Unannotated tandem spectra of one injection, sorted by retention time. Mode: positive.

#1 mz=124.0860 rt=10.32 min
124.085, int 999; 83.063, int 107; 84.035, int 61; 113.965, int 52; 84.960, int 49

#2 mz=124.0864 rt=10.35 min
124.086, int 999; 123.090, int 203; 124.043, int 102; 123.960, int 92; 123.024, int 35

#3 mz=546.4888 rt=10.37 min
546.490, int 999; 544.484, int 62; 177.112, int 41; 528.482, int 36; 529.490, int 33; 510.468, int 31; 113.095, int 28; 308.234, int 27; 288.919, int 24; 163.145, int 24; 418.250, int 23; 133.080, int 22; 313.293, int 22; 479.368, int 22

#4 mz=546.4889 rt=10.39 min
546.490, int 999; 528.481, int 148; 544.495, int 52; 187.155, int 47; 175.131, int 40; 191.180, int 40; 229.176, int 25; 309.140, int 23; 336.287, int 23; 544.868, int 23; 311.199, int 22; 181.120, int 20; 184.075, int 20; 220.205, int 18

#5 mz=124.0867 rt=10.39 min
124.086, int 999; 79.054, int 58

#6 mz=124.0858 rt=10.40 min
124.086, int 999; 108.066, int 57; 84.960, int 47

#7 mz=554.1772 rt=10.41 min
371.100, int 999; 223.070, int 679; 282.282, int 476; 355.069, int 476; 285.013, int 406; 225.042, int 387; 280.266, int 343; 283.281, int 334; 372.098, int 330; 373.098, int 271; 299.060, int 265; 552.506, int 262; 297.085, int 184; 551.520, int 182

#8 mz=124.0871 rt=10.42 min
124.084, int 999; 113.963, int 43; 97.023, int 37

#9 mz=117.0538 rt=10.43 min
117.052, int 999; 99.040, int 443; 87.043, int 140; 101.026, int 131

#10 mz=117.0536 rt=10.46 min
117.053, int 999; 99.044, int 950

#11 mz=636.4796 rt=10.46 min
636.481, int 999; 627.965, int 860; 175.134, int 677; 117.089, int 497; 628.464, int 278; 186.123, int 272; 628.978, int 213; 407.301, int 204; 630.953, int 195; 291.218, int 192; 349.264, int 192; 630.451, int 192; 629.471, int 157; 634.504, int 157

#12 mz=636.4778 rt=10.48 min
636.480, int 999; 117.091, int 679; 627.965, int 557; 175.133, int 443; 233.173, int 396; 628.466, int 388; 270.714, int 350; 291.219, int 287; 630.437, int 287; 115.073, int 261; 320.231, int 261; 316.696, int 236; 137.106, int 219; 133.084, int 207

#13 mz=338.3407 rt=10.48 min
338.343, int 999; 321.263, int 231; 121.101, int 193; 163.150, int 193; 321.327, int 185; 135.119, int 168; 321.306, int 168; 336.298, int 143; 221.108, int 139; 247.253, int 139; 320.285, int 139; 123.114, int 134; 111.076, int 130; 97.103, int 118

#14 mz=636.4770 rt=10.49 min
636.484, int 999; 627.966, int 813; 117.090, int 711; 270.712, int 392; 628.467, int 354; 291.214, int 322; 628.966, int 243; 175.134, int 193; 244.163, int 190; 634.591, int 174; 634.417, int 158; 233.170, int 136; 157.130, int 130; 386.797, int 130

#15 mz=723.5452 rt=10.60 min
723.542, int 999; 184.073, int 799; 233.176, int 576; 117.090, int 574; 720.591, int 517; 715.530, int 445; 721.593, int 356; 175.132, int 346; 715.021, int 341; 108.084, int 200; 328.755, int 195; 270.706, int 153; 337.278, int 153; 605.550, int 124

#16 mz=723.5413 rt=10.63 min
723.545, int 999; 184.073, int 487; 720.591, int 323; 117.091, int 301; 175.131, int 280; 715.027, int 208; 721.575, int 165; 715.527, int 151; 505.339, int 129; 291.208, int 110; 716.035, int 95; 115.075, int 91; 282.279, int 91; 155.092, int 89

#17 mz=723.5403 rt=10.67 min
184.073, int 999; 723.544, int 712; 175.131, int 627; 117.091, int 500; 715.018, int 366; 720.596, int 251; 721.594, int 235; 337.277, int 191; 185.077, int 189; 715.523, int 183; 721.545, int 143; 233.173, int 137; 291.205, int 131; 299.729, int 129

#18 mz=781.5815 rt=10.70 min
781.582, int 999; 184.072, int 583; 117.089, int 366; 175.133, int 216; 233.173, int 165; 773.070, int 155; 291.214, int 110; 115.076, int 107; 778.571, int 92; 387.288, int 83; 184.039, int 79; 773.568, int 77; 339.297, int 73; 607.561, int 70

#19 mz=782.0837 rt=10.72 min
782.086, int 999; 184.075, int 819; 175.132, int 400; 117.091, int 264; 773.081, int 221; 773.567, int 193; 341.308, int 149; 778.558, int 134; 774.577, int 121; 389.303, int 108; 601.531, int 108; 115.069, int 104; 185.076, int 102; 338.277, int 100

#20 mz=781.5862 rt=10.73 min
184.071, int 999; 781.585, int 939; 233.177, int 362; 117.089, int 231; 773.061, int 229; 339.287, int 178; 175.130, int 176; 779.580, int 168; 773.578, int 166; 176.138, int 151; 118.090, int 110; 299.739, int 78; 291.215, int 74; 774.579, int 74

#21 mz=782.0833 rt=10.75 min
184.073, int 999; 782.079, int 911; 117.089, int 794; 233.177, int 421; 175.132, int 307; 291.214, int 200; 299.732, int 200; 81.068, int 195; 773.054, int 176; 99.081, int 174; 780.572, int 174; 176.144, int 152; 361.275, int 150; 778.580, int 147

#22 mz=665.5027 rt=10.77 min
665.497, int 999; 657.489, int 689; 656.989, int 560; 117.090, int 473; 175.132, int 473; 233.175, int 296; 291.217, int 240; 186.129, int 185; 608.398, int 185; 271.705, int 178; 349.265, int 171; 661.965, int 167; 176.138, int 164; 299.718, int 160

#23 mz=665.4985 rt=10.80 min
665.500, int 999; 117.089, int 896; 175.132, int 854; 656.992, int 603; 657.486, int 474; 233.172, int 272; 270.708, int 226; 658.498, int 208; 663.448, int 206; 291.218, int 192; 251.187, int 176; 271.211, int 149; 657.987, int 143; 659.462, int 127

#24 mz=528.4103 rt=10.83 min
528.413, int 999; 526.537, int 474; 525.526, int 284; 511.396, int 254; 526.423, int 207; 525.422, int 169; 342.308, int 166; 283.176, int 142; 508.424, int 135; 508.481, int 135; 526.494, int 122; 341.301, int 119; 211.132, int 115; 158.100, int 112

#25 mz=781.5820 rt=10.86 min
781.583, int 999; 117.090, int 230; 773.070, int 217; 233.176, int 197; 175.134, int 194; 184.072, int 166; 773.567, int 146; 328.749, int 86; 270.706, int 57; 776.055, int 54; 357.779, int 49; 291.217, int 49; 387.288, int 45; 606.557, int 41

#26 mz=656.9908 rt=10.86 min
656.988, int 999; 117.089, int 881; 175.134, int 639; 648.479, int 434; 157.117, int 310; 358.908, int 298; 357.779, int 292; 647.987, int 267; 101.102, int 261; 115.074, int 242; 133.083, int 223; 233.170, int 223; 532.399, int 217; 124.039, int 211

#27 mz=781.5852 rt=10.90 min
781.584, int 999; 117.090, int 277; 184.073, int 263; 175.133, int 237; 773.573, int 198; 233.175, int 175; 773.073, int 146; 774.062, int 92; 328.751, int 75; 108.086, int 67; 299.733, int 67; 361.283, int 58; 99.080, int 55; 137.104, int 55

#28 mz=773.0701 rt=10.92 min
184.073, int 999; 117.089, int 194; 175.133, int 114; 233.177, int 63; 770.587, int 57; 591.576, int 56; 185.080, int 50; 262.192, int 46; 628.546, int 41; 632.560, int 39; 633.586, int 38; 118.095, int 38; 769.622, int 37; 101.096, int 36

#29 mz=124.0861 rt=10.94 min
124.087, int 999; 96.031, int 43; 113.961, int 33

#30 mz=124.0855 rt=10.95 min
124.086, int 999; 90.019, int 33; 116.969, int 30

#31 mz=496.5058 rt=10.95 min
496.499, int 999; 494.476, int 459; 212.237, int 243; 240.264, int 159; 230.253, int 124; 213.239, int 97; 494.409, int 84; 178.800, int 70; 120.069, int 68; 478.368, int 68; 259.263, int 66; 291.279, int 62; 493.458, int 62; 202.148, int 60

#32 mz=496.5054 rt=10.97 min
496.502, int 999; 494.473, int 338; 212.236, int 310; 240.266, int 182; 494.399, int 113; 230.248, int 101; 311.294, int 88; 86.094, int 77; 217.153, int 77; 283.165, int 70; 284.190, int 68; 410.405, int 63; 494.548, int 63; 284.263, int 59

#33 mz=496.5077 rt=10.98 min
496.503, int 999; 494.471, int 215; 212.238, int 172; 311.296, int 143; 133.088, int 66; 170.153, int 66; 258.282, int 64; 284.264, int 64; 493.464, int 63; 315.360, int 60; 213.238, int 58; 213.155, int 51; 230.242, int 51; 283.252, int 50

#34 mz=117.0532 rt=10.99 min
117.053, int 999; 99.043, int 451; 94.939, int 103

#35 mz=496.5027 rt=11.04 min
496.504, int 999; 212.236, int 471; 494.467, int 327; 311.299, int 247; 89.057, int 95; 494.417, int 93; 283.266, int 90; 240.274, int 86; 477.296, int 81; 493.455, int 75; 284.267, int 71; 312.298, int 69; 311.260, int 61; 240.241, int 59

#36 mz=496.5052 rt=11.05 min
496.498, int 999; 212.238, int 348; 494.472, int 271; 230.252, int 260; 240.268, int 246; 311.287, int 166; 258.272, int 115; 175.132, int 95; 288.266, int 87; 213.243, int 76; 493.458, int 67; 231.247, int 56; 146.051, int 55; 493.876, int 53

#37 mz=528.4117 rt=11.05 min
528.414, int 999; 511.393, int 706; 526.535, int 437; 89.058, int 422; 525.522, int 422; 512.397, int 259; 507.413, int 249; 525.398, int 219; 439.313, int 214; 143.091, int 159; 175.130, int 149; 194.030, int 139; 229.215, int 139; 243.152, int 139

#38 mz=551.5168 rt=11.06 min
551.515, int 999; 282.279, int 688; 296.257, int 432; 548.511, int 233; 549.526, int 233; 280.261, int 201; 283.276, int 197; 299.305, int 188; 313.283, int 121; 281.296, int 104; 297.264, int 99; 535.514, int 93; 309.294, int 78; 310.309, int 74

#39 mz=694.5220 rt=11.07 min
694.527, int 999; 117.090, int 415; 175.134, int 300; 686.508, int 284; 233.178, int 283; 686.012, int 231; 184.072, int 215; 270.707, int 144; 688.981, int 130; 299.732, int 125; 692.561, int 113; 115.076, int 104; 135.111, int 94; 118.095, int 85

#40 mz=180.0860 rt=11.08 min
163.057, int 999; 144.064, int 252; 124.093, int 163; 85.028, int 145; 114.047, int 131; 99.037, int 126; 127.016, int 107; 120.043, int 103; 164.062, int 98; 108.055, int 51

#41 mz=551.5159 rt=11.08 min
551.517, int 999; 282.280, int 614; 296.259, int 303; 548.520, int 267; 549.518, int 265; 299.305, int 239; 535.524, int 234; 295.270, int 175; 297.260, int 161; 280.262, int 144; 281.298, int 139; 254.253, int 102; 283.277, int 75; 313.287, int 71

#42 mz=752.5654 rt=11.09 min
752.559, int 999; 117.092, int 232; 175.132, int 224; 184.071, int 161; 744.055, int 141; 744.559, int 118; 611.537, int 93; 613.558, int 87; 749.624, int 81; 233.176, int 75; 270.706, int 75; 361.267, int 69; 749.561, int 61; 614.559, int 59

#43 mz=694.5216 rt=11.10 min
694.523, int 999; 117.090, int 746; 686.505, int 320; 685.998, int 285; 175.131, int 219; 184.073, int 205; 233.178, int 180; 270.714, int 146; 291.215, int 120; 234.179, int 114; 328.750, int 114; 688.484, int 111; 204.151, int 109; 137.106, int 103

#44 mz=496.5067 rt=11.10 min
496.505, int 999; 494.472, int 250; 212.237, int 146; 311.290, int 91; 230.248, int 72; 240.269, int 71; 493.458, int 55; 464.400, int 45; 312.302, int 42; 414.409, int 42; 258.285, int 35; 85.103, int 32; 309.096, int 31; 494.336, int 30

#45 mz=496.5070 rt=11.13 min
494.471, int 999; 230.250, int 911; 212.239, int 905; 284.265, int 392; 240.270, int 370; 311.297, int 364; 283.262, int 304; 258.278, int 293; 212.219, int 276; 213.243, int 215; 228.227, int 193; 285.259, int 171; 197.186, int 166; 127.141, int 160

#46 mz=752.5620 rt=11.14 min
752.557, int 999; 175.130, int 314; 117.091, int 289; 744.049, int 289; 613.557, int 275; 184.071, int 247; 233.171, int 170; 361.270, int 143; 744.538, int 143; 749.624, int 117; 137.108, int 103; 711.953, int 100; 389.302, int 96; 108.084, int 94

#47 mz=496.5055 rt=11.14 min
496.505, int 999; 212.234, int 260; 230.250, int 230; 494.479, int 223; 311.291, int 194; 283.266, int 132; 157.110, int 87; 240.272, int 78; 493.456, int 72; 258.283, int 57; 133.086, int 55; 494.575, int 49; 241.259, int 48; 213.246, int 43

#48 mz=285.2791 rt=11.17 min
285.278, int 999; 125.095, int 132; 85.100, int 123; 117.090, int 107; 86.060, int 101; 269.241, int 98; 109.100, int 91; 145.059, int 85; 141.070, int 82; 102.056, int 79; 228.234, int 79; 268.265, int 79; 101.049, int 76; 202.087, int 76

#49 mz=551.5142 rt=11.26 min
551.514, int 999; 282.281, int 784; 296.260, int 638; 299.307, int 361; 313.290, int 329; 549.525, int 321; 281.295, int 277; 548.511, int 255; 314.288, int 245; 295.272, int 173; 297.272, int 120; 283.276, int 118; 283.168, int 108; 535.508, int 106

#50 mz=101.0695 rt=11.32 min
101.070, int 999; 98.315, int 53

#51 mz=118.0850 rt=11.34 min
118.085, int 999; 99.043, int 149; 92.947, int 49

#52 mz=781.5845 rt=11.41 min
781.582, int 999; 184.071, int 377; 175.130, int 300; 117.090, int 229; 773.068, int 170; 773.572, int 134; 233.175, int 104; 778.570, int 80; 389.252, int 57; 774.064, int 53; 291.218, int 50; 341.300, int 50; 779.573, int 50; 99.081, int 47

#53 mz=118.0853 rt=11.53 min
118.085, int 999; 99.044, int 96; 91.038, int 47

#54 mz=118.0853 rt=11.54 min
118.085, int 999; 99.043, int 121; 85.040, int 19

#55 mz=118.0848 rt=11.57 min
118.086, int 999; 99.043, int 60

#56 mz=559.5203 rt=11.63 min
559.516, int 999; 557.531, int 61; 557.486, int 59; 556.488, int 56; 282.283, int 50; 556.554, int 49; 310.314, int 46; 308.292, int 43; 538.530, int 27; 99.080, int 26; 556.424, int 26; 95.087, int 25; 557.408, int 25; 538.940, int 22

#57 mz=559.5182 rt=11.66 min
559.517, int 999; 556.505, int 94; 282.276, int 94; 557.541, int 72; 310.310, int 60; 283.265, int 36; 542.614, int 30; 164.160, int 30; 311.292, int 29; 137.106, int 27; 89.056, int 26; 234.175, int 24; 257.279, int 24; 515.374, int 24

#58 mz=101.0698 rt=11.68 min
101.070, int 999; 84.994, int 98

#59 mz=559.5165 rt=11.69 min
559.516, int 999; 282.277, int 96; 556.526, int 87; 310.310, int 68; 311.292, int 68; 557.492, int 50; 557.549, int 48; 242.249, int 39; 312.261, int 39; 283.259, int 37; 147.121, int 33; 388.235, int 33; 546.492, int 32; 240.255, int 31

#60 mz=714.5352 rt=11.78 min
714.533, int 999; 282.282, int 488; 337.267, int 279; 577.512, int 233; 575.501, int 220; 706.022, int 218; 115.070, int 202; 712.579, int 202; 184.073, int 189; 157.123, int 187; 175.131, int 187; 117.090, int 178; 135.117, int 170; 101.095, int 144

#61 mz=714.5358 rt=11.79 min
714.536, int 999; 157.122, int 709; 99.079, int 296; 577.517, int 292; 706.519, int 266; 233.179, int 255; 282.279, int 229; 184.069, int 225; 339.289, int 192; 578.517, int 182; 215.167, int 178; 261.706, int 170; 117.093, int 157; 706.026, int 155

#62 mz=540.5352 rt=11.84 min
540.535, int 999; 282.278, int 548; 537.535, int 419; 538.538, int 282; 283.280, int 158; 299.305, int 146; 256.261, int 146; 311.293, int 130; 281.294, int 87; 284.293, int 85; 312.296, int 32; 300.308, int 29; 285.301, int 26; 257.263, int 22

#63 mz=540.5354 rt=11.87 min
540.536, int 999; 282.279, int 518; 537.536, int 430; 538.538, int 238; 311.294, int 140; 299.305, int 129; 283.278, int 128; 256.264, int 116; 281.295, int 99; 284.294, int 69; 312.299, int 32; 300.308, int 28; 257.267, int 23; 302.306, int 13

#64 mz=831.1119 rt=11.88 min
184.074, int 999; 117.089, int 215; 233.172, int 199; 828.682, int 195; 175.131, int 175; 185.074, int 111; 299.730, int 109; 827.670, int 102; 270.708, int 74; 291.218, int 68; 831.118, int 61; 349.258, int 59; 271.204, int 54; 328.748, int 54

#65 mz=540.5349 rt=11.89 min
540.534, int 999; 282.280, int 469; 537.535, int 408; 538.537, int 253; 299.307, int 125; 283.278, int 110; 256.263, int 106; 284.291, int 104; 281.294, int 99; 311.295, int 96; 312.293, int 27; 300.308, int 26; 257.268, int 22; 285.297, int 20

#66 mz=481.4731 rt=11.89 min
481.472, int 999; 282.277, int 422; 226.217, int 244; 339.295, int 218; 283.282, int 188; 299.302, int 124; 467.360, int 112; 310.308, int 103; 227.221, int 93; 281.290, int 79; 198.177, int 75; 225.234, int 69; 254.248, int 51; 479.440, int 47

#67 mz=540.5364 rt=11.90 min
540.536, int 999; 537.536, int 444; 282.280, int 399; 538.540, int 295; 256.264, int 117; 283.279, int 109; 311.294, int 99; 299.306, int 95; 281.295, int 75; 284.294, int 69; 300.308, int 33; 285.298, int 23; 312.297, int 19; 257.267, int 16

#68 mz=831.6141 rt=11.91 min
184.073, int 999; 117.090, int 361; 828.685, int 206; 233.176, int 189; 175.133, int 174; 270.710, int 157; 185.075, int 145; 829.683, int 135; 349.257, int 85; 291.213, int 82; 299.733, int 69; 115.075, int 67; 407.305, int 56; 619.459, int 51

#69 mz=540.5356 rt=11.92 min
540.535, int 999; 282.278, int 422; 537.534, int 420; 538.538, int 273; 311.294, int 125; 283.276, int 111; 299.304, int 107; 256.264, int 103; 284.293, int 87; 281.295, int 84; 300.309, int 40; 257.269, int 17; 274.275, int 15; 312.298, int 15

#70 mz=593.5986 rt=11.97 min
310.311, int 999; 593.598, int 458; 327.339, int 316; 311.317, int 280; 309.328, int 221; 590.534, int 85; 299.308, int 69; 282.299, int 51; 328.338, int 48; 169.139, int 44; 205.170, int 44; 296.262, int 44; 322.272, int 43; 591.538, int 43

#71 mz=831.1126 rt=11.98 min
184.073, int 999; 117.091, int 267; 175.132, int 233; 828.683, int 164; 233.175, int 103; 831.112, int 85; 185.074, int 78; 291.219, int 66; 270.706, int 59; 108.085, int 56; 328.745, int 55; 234.180, int 54; 137.105, int 53; 176.136, int 50

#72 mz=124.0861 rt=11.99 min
124.086, int 999; 115.943, int 25; 81.059, int 14; 115.968, int 11

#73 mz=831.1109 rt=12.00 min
184.073, int 999; 175.132, int 198; 828.683, int 192; 117.089, int 173; 827.671, int 95; 233.175, int 94; 185.074, int 80; 270.707, int 68; 115.076, int 63; 328.753, int 61; 299.733, int 60; 176.138, int 54; 357.769, int 53; 831.103, int 50

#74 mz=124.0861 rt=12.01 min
124.086, int 999; 83.062, int 28; 96.056, int 12

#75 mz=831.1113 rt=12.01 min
184.072, int 999; 117.090, int 277; 175.134, int 212; 828.685, int 173; 233.176, int 140; 299.730, int 124; 185.077, int 83; 827.676, int 78; 118.093, int 57; 115.076, int 56; 157.124, int 50; 357.771, int 49; 270.706, int 37; 186.074, int 37

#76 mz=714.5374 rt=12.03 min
714.540, int 999; 577.524, int 637; 282.277, int 446; 157.123, int 320; 184.076, int 301; 578.530, int 231; 339.287, int 196; 117.086, int 191; 233.175, int 188; 99.079, int 185; 349.257, int 158; 712.572, int 153; 186.121, int 134; 712.647, int 134

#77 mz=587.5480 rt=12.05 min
587.550, int 999; 117.091, int 101; 585.530, int 94; 584.503, int 65; 175.132, int 59; 310.313, int 54; 233.179, int 39; 539.538, int 38; 381.933, int 34; 328.749, int 33; 581.738, int 32; 584.571, int 32; 204.154, int 31; 282.216, int 31

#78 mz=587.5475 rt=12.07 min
587.550, int 999; 584.533, int 121; 175.130, int 68; 585.469, int 62; 584.471, int 54; 233.178, int 51; 585.570, int 49; 585.504, int 47; 117.088, int 43; 283.281, int 34; 310.309, int 31; 531.248, int 27; 137.106, int 25; 243.192, int 24

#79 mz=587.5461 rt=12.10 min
587.548, int 999; 585.583, int 80; 585.519, int 75; 175.131, int 68; 310.306, int 66; 117.089, int 66; 118.097, int 45; 584.531, int 42; 186.124, int 39; 584.580, int 37; 567.571, int 33; 585.475, int 33; 581.079, int 31; 584.478, int 31

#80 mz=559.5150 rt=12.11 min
559.519, int 999; 557.493, int 57; 282.281, int 41; 310.317, int 41; 556.531, int 34; 117.087, int 30; 556.490, int 29; 556.590, int 28; 299.307, int 27; 556.452, int 25; 281.295, int 24; 340.731, int 24; 283.264, int 23; 389.184, int 22

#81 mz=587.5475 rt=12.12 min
587.546, int 999; 117.090, int 71; 585.517, int 67; 584.578, int 52; 233.172, int 42; 586.009, int 36; 175.133, int 33; 310.313, int 33; 325.237, int 31; 349.258, int 31; 283.285, int 30; 584.507, int 30; 311.197, int 27; 248.171, int 26

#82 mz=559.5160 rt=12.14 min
559.517, int 999; 556.534, int 70; 557.543, int 43; 557.488, int 40; 117.088, int 39; 282.281, int 35; 281.297, int 33; 311.294, int 33; 308.291, int 26; 282.255, int 25; 283.266, int 23; 312.300, int 23; 310.314, int 21; 302.201, int 21

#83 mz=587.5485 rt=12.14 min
587.550, int 999; 233.173, int 116; 175.130, int 111; 585.524, int 107; 117.089, int 89; 204.156, int 69; 99.080, int 55; 584.519, int 49; 310.306, int 45; 108.083, int 43; 320.245, int 38; 584.571, int 36; 291.223, int 29; 584.425, int 29

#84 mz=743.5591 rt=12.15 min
184.072, int 999; 605.551, int 944; 743.553, int 518; 603.535, int 447; 606.549, int 426; 157.122, int 183; 117.090, int 165; 308.293, int 163; 604.535, int 156; 175.132, int 110; 339.287, int 106; 265.253, int 85; 233.174, int 84; 101.097, int 81

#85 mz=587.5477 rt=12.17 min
587.548, int 999; 117.090, int 87; 310.310, int 78; 175.131, int 65; 584.557, int 55; 585.506, int 42; 233.168, int 40; 585.573, int 35; 99.081, int 34; 115.077, int 34; 234.182, int 34; 539.561, int 32; 357.776, int 32; 328.749, int 30

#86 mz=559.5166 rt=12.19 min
559.514, int 999; 556.535, int 78; 311.294, int 57; 557.512, int 38; 283.277, int 34; 310.306, int 33; 556.474, int 30; 557.446, int 25; 283.256, int 25; 556.401, int 24; 117.090, int 23; 311.360, int 19; 279.286, int 18; 115.072, int 18

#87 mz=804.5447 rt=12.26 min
184.073, int 999; 117.090, int 257; 619.529, int 244; 804.539, int 215; 802.668, int 212; 175.131, int 189; 801.659, int 128; 802.605, int 108; 800.647, int 107; 620.531, int 107; 603.532, int 104; 233.176, int 101; 185.077, int 94; 621.546, int 80

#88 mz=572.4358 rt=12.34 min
572.439, int 999; 117.091, int 561; 570.503, int 432; 175.134, int 351; 291.216, int 333; 556.421, int 313; 570.568, int 304; 108.085, int 292; 233.178, int 286; 133.087, int 216; 407.305, int 216; 224.161, int 187; 302.205, int 169; 87.044, int 158

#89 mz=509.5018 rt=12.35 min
509.497, int 999; 254.252, int 610; 282.278, int 520; 283.261, int 294; 506.473, int 268; 507.467, int 250; 256.262, int 109; 299.306, int 104; 253.271, int 93; 255.251, int 90; 466.437, int 86; 271.270, int 83; 507.537, int 83; 163.081, int 72

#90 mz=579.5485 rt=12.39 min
282.279, int 999; 579.544, int 975; 310.311, int 559; 324.289, int 394; 299.306, int 252; 296.257, int 247; 283.278, int 229; 280.268, int 226; 175.132, int 210; 341.317, int 184; 577.383, int 176; 576.548, int 169; 537.536, int 166; 281.302, int 163

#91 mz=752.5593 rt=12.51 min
184.074, int 999; 752.565, int 581; 749.625, int 310; 361.273, int 281; 117.090, int 215; 175.132, int 215; 233.177, int 198; 392.285, int 190; 749.553, int 183; 185.074, int 179; 748.619, int 155; 613.557, int 139; 750.613, int 124; 389.302, int 118

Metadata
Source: Homo sapiens
Acquired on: maXis
Sample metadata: blank injection
Study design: Longitudinal sputum samples from six adults with cystic fibrosis were collected over about a year through stable periods, exacerbations and antibiotic treatment. The study examines how the microbiome and metabolome change over time and across disease states.
Extract: ethyl acetate and methanol
Material: sputum
Clinical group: cystic fibrosis
Method: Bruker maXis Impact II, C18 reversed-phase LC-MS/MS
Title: Longitudinal CF Sputum Samples
